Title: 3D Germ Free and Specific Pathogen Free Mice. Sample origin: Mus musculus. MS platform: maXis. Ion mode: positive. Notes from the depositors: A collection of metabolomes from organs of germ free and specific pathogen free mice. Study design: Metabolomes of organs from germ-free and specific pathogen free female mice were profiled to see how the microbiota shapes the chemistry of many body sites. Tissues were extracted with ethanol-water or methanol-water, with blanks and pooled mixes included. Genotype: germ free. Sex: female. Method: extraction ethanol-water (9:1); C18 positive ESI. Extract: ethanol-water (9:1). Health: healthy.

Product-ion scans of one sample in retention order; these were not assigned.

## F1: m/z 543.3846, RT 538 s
543.3873[100] 541.3635[25] 203.0846[13] 111.1228[12] 541.5346[12] 335.2182[12] 196.8641[11] 436.6646[11] 277.1112[11] 343.2128[11] 347.0176[11] 503.3118[11] 184.8865[10] 287.0026[10] 356.1118[10] 427.8946[10] 284.2713[10] 364.3211[10] 382.9048[10] 540.5250[10] 389.3028[10] 270.9808[10]

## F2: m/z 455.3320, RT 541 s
455.3316[100] 341.3022[24] 298.0991[21] 140.1580[19] 122.0787[19] 169.0223[17] 113.0037[16] 213.1720[16] 370.2520[16] 453.3062[16] 171.0082[16] 308.2991[16] 181.0921[16] 135.1165[15] 184.9915[15] 391.3560[15] 99.1360[14] 280.1933[14] 98.0702[14] 339.2110[13] 280.2199[13] 351.2140[13]

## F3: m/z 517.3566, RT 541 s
517.3573[100] 515.3836[91] 111.0828[47] 149.0630[39] 404.1981[34] 405.2322[33] 205.1250[33] 458.3140[30] 334.2793[27] 202.1239[26] 264.2523[25] 304.1606[25] 459.2436[25] 133.1070[23] 456.3237[23] 275.1645[22] 332.1674[22] 276.1664[22] 283.1223[22] 206.1265[21] 204.7703[21] 321.2059[21]

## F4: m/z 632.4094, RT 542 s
632.4113[100] 460.2626[46] 572.3846[37] 402.2750[16] 387.1603[15] 517.2849[14] 520.2803[14] 630.3889[14] 265.2032[13] 377.2422[13] 314.2048[12] 463.2281[12] 295.0831[12] 408.1567[12] 521.2997[12] 183.0662[12] 313.1240[12] 407.1637[11] 442.2477[11] 522.3064[11] 569.3865[11] 359.1749[11]

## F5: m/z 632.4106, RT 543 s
632.4090[100] 460.2711[23] 572.3929[17] 630.4014[15] 290.1369[11] 377.2448[10] 461.2734[10] 520.2864[10] 629.4023[10] 630.4548[9] 629.4511[9] 309.1893[9] 301.2130[9] 373.2295[9] 307.3687[8] 518.2615[8] 282.1706[7] 353.2667[7] 493.2793[7] 548.7008[7] 422.2226[7] 251.1800[7]

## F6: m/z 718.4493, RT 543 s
718.4475[100] 659.4239[16] 184.0755[15] 658.4266[14] 715.4409[10] 547.2979[10] 656.4067[10] 385.3379[9] 182.9483[9] 288.1575[9] 715.5269[9] 716.4243[9] 363.2863[9] 333.1979[9] 658.7363[8] 546.2985[8] 463.2478[8] 207.0012[8] 369.2285[8] 250.1823[8] 309.1381[8] 336.1617[8]

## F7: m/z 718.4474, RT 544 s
718.4466[100] 658.4269[30] 546.3002[27] 242.2847[18] 715.4500[17] 377.3096[15] 365.3138[15] 385.2737[15] 655.4120[14] 377.2702[13] 659.4274[12] 231.1440[12] 155.1850[11] 108.0910[11] 330.1172[11] 606.3183[11] 186.8975[11] 716.4570[11] 289.1688[10] 137.1019[10] 407.2329[10] 607.2732[10]

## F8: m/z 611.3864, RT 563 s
611.3863[100] 87.0521[51] 309.1312[32] 472.1639[30] 423.0769[29] 341.1954[29] 287.1779[28] 497.3761[28] 303.1974[27] 403.2553[27] 543.3915[27] 447.1702[26] 549.4508[26] 286.8378[25] 347.2808[25] 373.0658[25] 481.1388[25] 311.1721[24] 555.3984[24] 164.9235[23] 316.1996[23] 444.7983[23]

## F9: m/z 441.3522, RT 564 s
441.3539[100] 125.0353[20] 439.3276[18] 383.0725[17] 96.0965[15] 95.0918[14] 320.3418[14] 181.0472[13] 299.1167[13] 361.8141[13] 301.0450[13] 328.1888[12] 167.0375[12] 119.0946[12] 341.2103[12] 131.1653[12] 287.1646[11] 313.2797[11] 140.1631[11] 165.9309[11] 167.1134[11] 253.1846[11]

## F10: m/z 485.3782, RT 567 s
485.3810[100] 155.0220[14] 341.3053[11] 316.0943[10] 385.8133[9] 156.0757[9] 320.8193[9] 267.2609[9] 181.0182[8] 368.1950[8] 442.2123[8] 483.3545[8] 287.1012[8] 144.0756[7] 440.2581[7] 158.1061[7] 401.2310[7] 465.2321[7] 482.1696[7] 253.1029[7] 273.1817[7] 443.2789[7]

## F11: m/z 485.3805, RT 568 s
485.3774[100] 223.0093[12] 301.7702[12] 147.1215[10] 142.9017[9] 129.0682[9] 371.1569[9] 341.3136[8] 159.1199[8] 200.8731[8] 299.2581[8] 183.0617[8] 219.0611[8] 226.0773[8] 307.1812[8] 442.2957[8] 248.0651[7] 319.2190[7] 482.3919[7] 381.3127[7] 182.9326[7] 135.0063[6]

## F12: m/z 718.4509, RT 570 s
718.4500[100] 716.4284[31] 184.0704[17] 542.3455[17] 352.1695[15] 160.0463[15] 658.4393[14] 327.1986[12] 487.3025[12] 374.2342[12] 240.9039[12] 598.4092[12] 179.0043[11] 288.1567[11] 404.3542[11] 329.8359[11] 573.1485[11] 599.2617[11] 294.1492[11] 363.2782[11] 131.0401[10] 607.3228[10]

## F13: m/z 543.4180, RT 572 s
543.4203[100] 370.2579[37] 258.1324[34] 183.0708[33] 185.0851[28] 167.0727[24] 156.0672[20] 482.3807[19] 434.2606[19] 169.0899[18] 212.1317[16] 483.3766[16] 240.1982[15] 338.3372[15] 202.2187[15] 223.1097[15] 165.0587[14] 385.7965[14] 269.1906[14] 153.8310[13] 182.7762[13] 371.1559[13]

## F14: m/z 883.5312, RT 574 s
883.5297[100] 528.2863[19] 638.3083[18] 718.4593[16] 549.3445[15] 184.0738[15] 879.6481[15] 168.0421[15] 582.2366[15] 282.9690[15] 486.2754[14] 102.1029[14] 427.1834[14] 450.7711[13] 297.8628[13] 325.1947[13] 676.6362[13] 379.2029[12] 419.3029[12] 551.3480[12] 463.2860[12] 760.4343[12]

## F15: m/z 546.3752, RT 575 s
546.3722[100] 544.3635[30] 183.0674[15] 434.2465[15] 432.2294[12] 435.2534[10] 489.3186[9] 434.3027[9] 377.1911[9] 185.0824[8] 376.1759[8] 490.3097[8] 437.2632[8] 243.0898[7] 377.2547[7] 360.1768[7] 305.1735[6] 159.1421[6] 147.0465[6] 150.0627[6] 178.1302[6] 314.1773[6]

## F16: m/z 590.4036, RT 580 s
590.4049[100] 245.2246[24] 95.0940[15] 310.3153[14] 129.0955[12] 132.1075[12] 478.2719[11] 300.1430[11] 407.2584[11] 486.8825[11] 219.1673[10] 234.1525[10] 268.9634[10] 325.1996[10] 437.2357[10] 533.3845[10] 215.2155[10] 109.1188[10] 224.0081[10] 478.4495[10] 197.0825[9] 588.5711[9]

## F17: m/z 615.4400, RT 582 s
615.4419[100] 342.2541[16] 371.1681[14] 347.2960[14] 130.0726[13] 325.2742[13] 560.3948[13] 225.1098[13] 121.0754[13] 387.2823[13] 189.0097[12] 231.1171[12] 294.1390[12] 87.0569[12] 179.0682[12] 415.2634[12] 97.0732[11] 414.9961[11] 319.2116[11] 410.0261[11] 265.1750[11] 569.3619[11]

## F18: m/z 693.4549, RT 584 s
693.4535[100] 505.3506[20] 437.2092[16] 97.1105[9] 506.3456[9] 211.0915[7] 329.2397[7] 690.4508[7] 519.2874[7] 691.4490[6] 691.4632[6] 189.0235[6] 211.0624[5] 349.2802[5] 335.1790[5] 279.1175[5] 229.8860[5] 449.3764[5] 340.3557[5] 255.1244[5] 353.2694[5] 483.2961[5]

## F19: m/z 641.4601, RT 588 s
280.1492[100] 477.3174[48] 278.1368[47] 281.1540[37] 298.1632[37] 639.3857[26] 253.1449[24] 529.3253[24] 335.1996[21] 232.1408[19] 234.1466[19] 473.2676[19] 472.2654[18] 478.3189[18] 584.3886[17] 585.3928[16] 586.4089[16] 113.1392[14] 233.1156[14] 188.1496[13] 365.1926[13] 171.0210[13]

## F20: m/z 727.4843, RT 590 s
361.2111[100] 685.4294[56] 727.4827[54] 560.3873[53] 388.2454[38] 413.2623[29] 686.4311[28] 684.8823[22] 193.0118[20] 613.6818[19] 87.0523[18] 259.1461[18] 307.1731[18] 393.3290[18] 477.3201[18] 265.1711[18] 341.3014[17] 324.1772[17] 450.2940[17] 427.3515[16] 490.2105[16] 668.4420[16]

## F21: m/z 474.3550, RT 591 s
474.3538[100] 362.2286[34] 171.0685[28] 153.0574[21] 365.1971[16] 197.0847[13] 125.0701[12] 305.1663[12] 363.2328[10] 472.3562[9] 135.0485[8] 136.0542[8] 231.1955[8] 184.8947[7] 206.1232[7] 248.0896[7] 250.1062[7] 253.0616[7] 389.8602[7] 431.1495[7] 107.0568[7] 242.2838[7]

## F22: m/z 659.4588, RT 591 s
659.4589[100] 599.4390[20] 547.3359[14] 577.4583[13] 333.1431[12] 334.1220[11] 548.3453[10] 600.4433[9] 381.2754[8] 466.3371[8] 474.3521[8] 402.2620[8] 241.1722[8] 251.1234[8] 491.3255[8] 270.1550[8] 354.2202[7] 220.1004[7] 443.3288[7] 437.2165[7] 417.2708[7] 335.2650[6]

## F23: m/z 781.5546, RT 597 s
391.2780[100] 413.2643[98] 393.2956[45] 392.2840[42] 414.2675[36] 184.0765[34] 394.2968[20] 301.1407[15] 117.0970[12] 90.0604[9] 779.5034[9] 229.1411[9] 86.1045[9] 355.1738[9] 339.4050[9] 389.3347[9] 577.4995[9] 167.0383[8] 489.8359[8] 284.8239[8] 699.4673[8] 115.0902[8]

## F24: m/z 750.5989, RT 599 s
413.2643[100] 414.2696[29] 413.3221[16] 746.4944[14] 687.4755[10] 748.5084[10] 747.5067[8] 302.1357[7] 69.9677[6] 416.2680[6] 686.4797[5] 361.3149[5] 414.2127[5] 716.4896[5] 145.1005[5] 365.3236[5] 446.3634[5] 669.4373[5] 665.4316[5] 191.9173[5] 690.6646[5] 360.3192[5]

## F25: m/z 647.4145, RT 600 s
647.4139[100] 644.4177[35] 312.3264[34] 281.1430[28] 645.4150[24] 253.1439[24] 589.4014[20] 83.1062[20] 329.1870[20] 476.2718[19] 177.1738[19] 331.2486[18] 236.1366[17] 244.1416[17] 399.2495[17] 248.1271[16] 235.1309[16] 235.1717[16] 510.9668[15] 587.3852[15] 124.9463[15] 283.1431[15]

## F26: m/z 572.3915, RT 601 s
572.3882[100] 248.0903[61] 461.3004[60] 248.1312[54] 331.2308[44] 177.0902[33] 247.1063[33] 359.2310[33] 266.1364[32] 512.3621[30] 460.2668[28] 360.2167[27] 202.1214[25] 230.1118[24] 400.2365[23] 220.1363[19] 178.1092[18] 316.2846[17] 171.1027[17] 443.2906[16] 119.0585[15] 184.0067[15]

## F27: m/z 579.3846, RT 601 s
579.3808[100] 577.3715[36] 467.2576[22] 468.2589[13] 466.2454[11] 530.3298[10] 149.0225[10] 193.0786[10] 209.1174[9] 240.2009[9] 232.1335[9] 211.0968[9] 326.3037[8] 296.2997[8] 379.2073[8] 511.3701[8] 364.2457[8] 521.2944[8] 373.1927[8] 225.1335[8] 373.2426[8] 371.0913[8]

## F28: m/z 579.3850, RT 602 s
579.3842[100] 577.3659[45] 467.2633[25] 465.2451[20] 207.0643[13] 577.4252[11] 325.0911[8] 242.2910[8] 282.2743[8] 513.3605[8] 175.0899[8] 139.0780[7] 184.8948[7] 415.2672[7] 468.2688[7] 142.9442[7] 211.1004[7] 137.0787[7] 239.1945[7] 421.2473[7] 252.9569[7] 309.0858[7]

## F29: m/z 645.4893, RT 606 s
645.4883[100] 281.1357[34] 235.1323[18] 253.1467[12] 561.5104[12] 230.0636[12] 384.8254[12] 261.9864[12] 389.3582[12] 107.9506[12] 138.9117[12] 171.8306[11] 184.1280[11] 371.2483[11] 393.2511[11] 525.7619[11] 217.1233[11] 251.0888[11] 543.1370[11] 149.9995[10] 190.9000[10] 431.3603[10]

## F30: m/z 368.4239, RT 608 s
368.4278[100] 324.3246[72] 325.3245[52] 183.1892[20] 109.1141[17] 349.3279[16] 235.0007[14] 125.1372[13] 86.1153[12] 122.1051[12] 332.0372[12] 283.0656[12] 213.1199[11] 156.0054[10] 162.1651[9] 121.1253[9] 363.6608[9] 249.0136[8] 268.2713[8] 287.2751[8] 326.3280[8]

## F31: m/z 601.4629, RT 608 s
601.4622[100] 133.0910[11] 599.5438[9] 216.1427[9] 229.0901[8] 226.1541[8] 319.1112[8] 329.2071[7] 131.0762[7] 227.1417[7] 249.1924[7] 135.0866[7] 210.1558[6] 107.0868[6] 434.3575[6] 124.0611[6] 115.9770[6] 221.1393[6] 240.0339[6] 307.2496[6] 211.9954[6] 322.2437[6]

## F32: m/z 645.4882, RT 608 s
645.4880[100] 535.2772[13] 168.0444[12] 281.1392[12] 157.1232[12] 459.1487[12] 284.2743[11] 358.2602[11] 424.3405[11] 509.4349[11] 476.2884[11] 238.1130[11] 137.0109[10] 186.1235[10] 193.0863[10] 282.1500[10] 318.1673[10] 451.3448[10] 460.3507[10] 97.1023[10] 140.9074[10] 295.8281[9]

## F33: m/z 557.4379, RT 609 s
557.4377[100] 98.9702[6] 159.1197[6] 261.0864[6] 506.5153[5] 151.1264[5] 244.8475[5] 325.2096[5] 555.4165[5] 357.1367[5] 133.0937[5] 184.9057[5] 432.1245[5] 162.0542[5] 475.8604[4] 515.3038[4] 237.1056[4] 205.0926[4] 253.8898[4] 386.6644[4] 457.2269[4] 500.3958[4]

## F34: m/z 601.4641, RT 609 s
601.4631[100] 575.3827[7] 361.2889[6] 216.9272[6] 87.0513[6] 493.2843[6] 379.1881[5] 599.3424[5] 150.0702[5] 433.0920[5] 172.0001[5] 294.9646[5] 450.3542[5] 575.8310[5] 225.0740[5] 421.2543[5] 379.2191[5] 349.7899[5] 375.3176[5] 283.1769[5] 434.2843[5] 486.1886[5]

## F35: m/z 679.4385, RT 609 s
679.4351[100] 677.4189[29] 239.0891[23] 195.1058[20] 551.3307[19] 495.2683[17] 607.3925[16] 608.3868[14] 237.0761[14] 577.4551[12] 451.2363[11] 552.3286[11] 505.2785[10] 115.1184[9] 251.0889[9] 617.3960[9] 676.5186[9] 307.1530[8] 663.4494[8] 399.2301[8] 128.0831[8] 175.0742[8]

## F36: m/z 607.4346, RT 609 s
304.1524[100] 322.1680[78] 323.1680[59] 434.2896[53] 217.1213[45] 605.3881[44] 276.1626[36] 435.2985[34] 393.2284[33] 220.0977[31] 399.2341[30] 545.3679[29] 546.4283[29] 177.0805[29] 389.2760[29] 139.0804[28] 120.0910[28] 322.0805[28] 448.2937[28] 494.3083[28] 326.1208[27] 258.1480[27]

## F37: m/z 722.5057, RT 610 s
685.4368[100] 87.0527[44] 229.1425[42] 663.4528[42] 608.3854[32] 117.0991[28] 686.4410[27] 316.2007[25] 203.1317[20] 200.1239[18] 233.1720[18] 664.4633[18] 204.1332[17] 607.3932[17] 163.1061[15] 167.9934[15] 160.0413[14] 269.0149[14] 258.1622[13] 215.1508[13] 495.2686[13] 365.7384[13]

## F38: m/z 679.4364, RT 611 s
679.4390[100] 239.0923[48] 677.4129[43] 237.0764[33] 551.3224[23] 607.3959[22] 193.0903[22] 663.4482[22] 288.1657[19] 495.2632[19] 221.0829[17] 621.3574[13] 293.2120[13] 251.0949[12] 258.0979[12] 568.3190[12] 240.0926[11] 552.3235[11] 313.2003[11] 238.0827[10] 257.1096[9] 676.4849[9]

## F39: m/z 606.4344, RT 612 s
322.1646[100] 434.2878[28] 276.1609[23] 323.1662[19] 606.4330[19] 304.1566[17] 546.4074[9] 388.2815[9] 192.0701[6] 277.1689[5] 276.1950[5] 305.1586[5] 234.1534[5] 216.1364[5] 235.1351[5] 603.4075[5] 280.1534[4] 217.1253[4] 192.1546[4] 259.1517[4] 322.2862[4] 261.0802[4]

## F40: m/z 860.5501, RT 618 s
860.5510[100] 415.1773[48] 471.2360[29] 527.3071[28] 800.5299[25] 858.5463[24] 691.4487[24] 222.1347[17] 740.5063[16] 394.1789[16] 438.3043[16] 359.2635[15] 858.7006[15] 140.0788[15] 365.0930[15] 857.6334[15] 390.8824[15] 115.0781[14] 856.5759[14] 191.1889[14] 801.5237[13] 68.0577[13]

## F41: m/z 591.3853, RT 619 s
591.3864[100] 479.2603[35] 481.2745[26] 327.3379[19] 310.3101[18] 533.3835[17] 211.0596[16] 177.0920[15] 213.0732[14] 335.2264[14] 531.3647[14] 419.2372[14] 307.1110[13] 418.2347[13] 193.0526[12] 267.1232[12] 178.0982[11] 193.1208[10] 167.0748[10] 133.0936[9] 290.1094[9] 313.2832[9]

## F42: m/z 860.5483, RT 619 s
860.5513[100] 858.5289[27] 268.8191[14] 367.2565[14] 387.1411[13] 689.5370[13] 856.5814[13] 251.0919[13] 196.8699[13] 200.1241[12] 183.1959[12] 277.1776[12] 473.2575[12] 262.0829[12] 366.2781[12] 479.2614[12] 649.4887[12] 690.0069[12] 312.3164[11] 434.3668[11] 396.2239[11] 429.2942[11]

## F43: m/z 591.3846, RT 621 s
591.3860[100] 211.0597[48] 531.3587[46] 310.3113[26] 479.2603[22] 419.2388[22] 165.0596[16] 193.0515[14] 480.2573[14] 177.0930[12] 194.1294[12] 589.7997[10] 533.3923[10] 327.3401[9] 588.5432[9] 575.5869[9] 474.3004[9] 336.2363[9] 335.2117[8] 413.9433[8] 213.0808[8] 477.3569[8]

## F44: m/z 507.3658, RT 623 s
507.3659[100] 395.2392[25] 505.3811[21] 504.2837[17] 135.0158[13] 465.0315[13] 209.0750[12] 505.3508[12] 181.0880[11] 460.3536[10] 172.0397[10] 294.1568[10] 505.4259[10] 406.9660[10] 302.8251[9] 186.8875[9] 118.9787[9] 113.0911[9] 133.0930[9] 242.8524[9] 278.2455[9] 394.2268[9]

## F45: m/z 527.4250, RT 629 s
527.4234[100] 190.9048[17] 525.3985[15] 255.1528[14] 288.2020[12] 485.4198[11] 427.3591[11] 525.4409[11] 140.0732[11] 176.0691[11] 163.0013[10] 447.7701[10] 111.1205[10] 385.1438[10] 302.1383[10] 357.1504[9] 301.0888[9] 243.1945[9] 439.2427[9] 471.2213[9] 121.0443[9] 239.1721[9]

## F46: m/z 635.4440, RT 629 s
635.4437[100] 633.4335[50] 523.3181[28] 522.3067[23] 268.2948[18] 521.3015[16] 506.3163[14] 243.2875[12] 524.3206[11] 175.1918[10] 409.2057[10] 390.9626[10] 319.2102[9] 491.3151[9] 499.3937[9] 242.2827[9] 245.0518[9] 412.2089[9] 569.9431[9] 358.2372[9] 463.4390[9] 193.0060[9]

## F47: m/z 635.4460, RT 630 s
635.4461[100] 633.4264[51] 523.3198[23] 133.0934[13] 633.5217[12] 409.1891[12] 283.3261[12] 599.1630[12] 521.3042[11] 233.1882[11] 123.1177[10] 169.0613[10] 247.2040[10] 157.1297[10] 535.2337[10] 184.8945[10] 282.3272[10] 544.6844[10] 529.2170[9] 176.0747[9] 259.0758[9] 501.9700[9]

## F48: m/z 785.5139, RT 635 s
184.0770[100] 785.5147[96] 87.0511[76] 200.1256[56] 203.1290[50] 261.1715[42] 783.5482[35] 325.2279[31] 649.4039[31] 152.8321[31] 461.2231[29] 573.3586[28] 244.1608[27] 175.1375[27] 783.0397[26] 197.1148[25] 563.2697[25] 357.0475[25] 361.2063[25] 229.1633[25] 125.0022[24] 569.3626[24]

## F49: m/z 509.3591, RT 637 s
509.3577[100] 397.2274[23] 318.7924[18] 199.0934[17] 381.8016[16] 399.1265[16] 380.1717[16] 283.2636[15] 217.1408[15] 135.0083[15] 245.1211[15] 371.1591[15] 507.2852[14] 82.9523[14] 255.0827[14] 316.8008[13] 367.1765[13] 453.7773[13] 121.1059[13] 137.0088[13] 142.9416[13] 152.1494[13]

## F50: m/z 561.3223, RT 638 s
561.3241[100] 559.5172[60] 559.3817[56] 515.3165[23] 417.0595[16] 180.1976[16] 333.9750[15] 517.3068[14] 559.4402[13] 289.1757[13] 282.2708[13] 319.2184[12] 251.1580[12] 364.1773[12] 497.3452[12] 441.9271[12] 146.9863[11] 248.1366[11] 329.0383[11] 342.7689[11] 317.1370[11] 497.9128[11]

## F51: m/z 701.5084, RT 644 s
701.5067[100] 589.3777[19] 488.2968[11] 590.3840[10] 72.0210[9] 161.1373[9] 205.0816[9] 391.1833[9] 475.1938[8] 197.1271[8] 251.1209[8] 429.2748[8] 699.5990[8] 227.0889[8] 460.3130[8] 699.4255[8] 574.1210[8] 659.1976[8] 265.2662[7] 335.2122[7] 370.3573[7] 649.4134[7]

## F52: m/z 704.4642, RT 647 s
701.5061[100] 702.5050[41] 157.1245[35] 704.4700[31] 235.1626[23] 369.3476[23] 663.4464[15] 215.1941[14] 215.1684[14] 206.1354[14] 701.3307[13] 481.0858[13] 566.6885[12] 284.8143[12] 324.8971[12] 580.2266[12] 168.0677[12] 236.1663[12] 591.4224[12] 562.4235[12] 409.2085[11] 429.2811[11]

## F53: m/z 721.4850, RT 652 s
721.4836[100] 142.9407[38] 719.4681[31] 661.4567[28] 267.0823[27] 268.0935[19] 549.3333[19] 718.5811[17] 515.7971[17] 222.0862[17] 277.1425[17] 265.0695[16] 583.0307[16] 421.2300[15] 439.2308[15] 401.1935[15] 264.8534[14] 132.1022[14] 278.9239[14] 358.2677[14] 651.9924[14] 135.0866[13]

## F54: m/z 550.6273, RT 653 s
550.6221[100] 142.9441[46] 248.2833[16] 174.9632[15] 547.3829[14] 501.3375[13] 251.0945[12] 344.9761[12] 315.1873[12] 548.9979[12] 378.2973[12] 547.3456[12] 237.1570[12] 287.1504[12] 308.3028[11] 463.7820[11] 176.0666[11] 446.3626[11] 317.1753[10] 547.4294[10] 310.3025[10] 321.1420[10]

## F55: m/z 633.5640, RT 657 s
633.5610[100] 521.4172[53] 631.5330[31] 409.2626[23] 579.5380[23] 522.4179[19] 284.2028[17] 415.4378[17] 427.4199[17] 579.5012[17] 327.0609[16] 427.2391[15] 630.6517[15] 266.2633[15] 273.0239[15] 133.1165[15] 175.0733[14] 436.8008[14] 373.3156[14] 173.1715[13] 241.1201[13] 510.6636[13]

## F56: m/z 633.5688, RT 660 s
633.5679[100] 521.4186[42] 522.4168[28] 523.4302[28] 631.5369[23] 523.4653[21] 585.5077[18] 409.2623[16] 142.9940[15] 580.5154[11] 355.2814[11] 579.5147[11] 622.9810[11] 237.1627[11] 544.5615[11] 164.9642[10] 241.1237[10] 573.4478[10] 301.0857[10] 195.1143[10] 135.0952[9] 149.9417[9]

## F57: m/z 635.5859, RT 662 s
635.5860[100] 633.5679[48] 523.4377[19] 521.4164[13] 522.4258[7] 525.4567[6] 524.4388[6] 297.1632[5] 284.8752[5] 324.2876[4] 233.1300[4] 161.0558[4] 394.1570[4] 447.2297[4] 471.1829[4] 357.3085[4] 223.2178[4] 252.9297[4] 123.1115[4] 181.9490[4] 309.2250[4] 557.6863[4]

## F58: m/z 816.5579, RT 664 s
816.5591[100] 814.5372[37] 553.3857[20] 229.1476[12] 646.3813[12] 177.1261[11] 815.0411[11] 452.7834[11] 385.1798[11] 587.5424[11] 221.0036[10] 266.8475[10] 293.1785[10] 756.5115[10] 126.1109[10] 759.4435[10] 148.9931[10] 281.0996[10] 428.1989[10] 535.3123[10] 186.1292[9] 316.2029[9]

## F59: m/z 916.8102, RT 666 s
916.8145[100] 914.7811[15] 265.2452[14] 382.2649[12] 376.3371[12] 87.0701[11] 329.1096[11] 492.9449[11] 378.2641[11] 200.1703[11] 379.2817[10] 516.8605[10] 716.6666[10] 749.6955[10] 251.1870[10] 191.0704[10] 355.1432[10] 692.3989[10] 328.2626[9] 364.9623[9] 452.8767[9] 480.9685[9]

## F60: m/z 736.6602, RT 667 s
733.6475[100] 736.6663[99] 734.6572[75] 623.5150[46] 673.6075[41] 621.4844[36] 239.1456[35] 366.2968[28] 732.6820[27] 367.2677[27] 734.1527[27] 309.2299[25] 184.1178[25] 561.4557[25] 693.2160[23] 164.9582[23] 257.1568[23] 410.8278[23] 598.5789[23] 50.9058[22] 279.1445[22] 440.3695[22]

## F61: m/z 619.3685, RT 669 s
619.3663[100] 264.2734[19] 248.2095[17] 140.9672[16] 172.9848[16] 511.3150[16] 297.1065[16] 616.5891[15] 121.0713[14] 190.0255[14] 253.1064[14] 208.9126[14] 358.2096[14] 483.3363[13] 169.0932[13] 221.1169[13] 291.0050[13] 453.1948[13] 330.9967[13] 482.3710[13] 617.4506[13] 343.1861[12]

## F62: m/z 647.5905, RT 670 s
647.5906[100] 587.6843[36] 535.4422[36] 286.2068[34] 211.1103[28] 378.3157[25] 322.2352[19] 434.3890[18] 350.2348[17] 587.5601[16] 190.1658[16] 645.6488[16] 289.1996[15] 185.1199[15] 287.2196[15] 304.2220[14] 207.1791[14] 309.3436[14] 644.6577[14] 306.9635[13] 589.5841[13] 255.1587[13]

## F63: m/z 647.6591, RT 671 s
647.6576[100] 229.1497[41] 286.2375[35] 535.5011[29] 305.2600[27] 211.1317[25] 536.5017[23] 462.4390[19] 588.6222[18] 463.4407[17] 245.2033[17] 190.1824[16] 193.1159[16] 176.1671[15] 644.7250[15] 534.7067[15] 476.4676[14] 490.5146[14] 588.6756[14] 72.9823[13] 175.1526[13] 140.9531[12]
